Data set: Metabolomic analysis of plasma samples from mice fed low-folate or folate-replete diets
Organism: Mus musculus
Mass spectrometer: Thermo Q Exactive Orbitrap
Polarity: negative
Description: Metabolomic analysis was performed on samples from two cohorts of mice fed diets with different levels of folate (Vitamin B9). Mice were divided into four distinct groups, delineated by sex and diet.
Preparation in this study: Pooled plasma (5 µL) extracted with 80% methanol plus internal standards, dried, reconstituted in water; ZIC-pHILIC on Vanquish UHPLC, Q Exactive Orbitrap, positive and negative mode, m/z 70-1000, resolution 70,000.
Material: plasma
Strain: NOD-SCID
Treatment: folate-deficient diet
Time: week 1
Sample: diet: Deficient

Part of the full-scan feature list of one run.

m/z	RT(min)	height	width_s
995.018	8.80	9.2e4	9
217.014	8.80	8.5e4	9
277.051	8.80	8.4e4	16
241.029	8.80	7.4e4	13
169.087	8.80	6.6e4	18
102.020	8.80	6.1e4	19
895.216	8.80	6.1e4	12
218.028	8.80	6.0e4	8
424.069	8.80	5.8e4	12
127.077	8.80	5.2e4	27
106.041	8.80	4.8e4	15
217.019	8.81	3.5e5	12
105.019	8.81	1.6e5	12
342.132	8.81	1.4e5	19
129.056	8.81	1.4e5	32
987.243	8.81	1.3e5	9
217.115	8.81	1.1e5	10
242.104	8.81	9.4e4	8
127.015	8.81	6.6e4	8
244.083	8.81	6.1e4	27
173.082	8.81	5.9e4	18
99.009	8.83	2.8e5	22
162.839	8.83	2.4e5	9
425.065	8.83	2.0e5	13
208.987	8.83	1.4e5	12
226.013	8.83	1.4e5	6
157.051	8.83	1.2e5	14
795.555	8.83	1.1e5	19
216.947	8.83	9.7e4	16
380.073	8.83	8.2e4	6
112.988	8.83	7.2e4	15
185.082	8.83	7.1e4	44
211.974	8.83	7.1e4	5
146.046	8.83	5.7e4	14
427.062	8.83	5.4e4	5
202.073	8.83	5.3e4	9
216.810	8.83	5.1e4	8
83.025	8.83	5.0e4	13
260.981	8.85	2.9e5	9
160.842	8.85	2.5e5	12
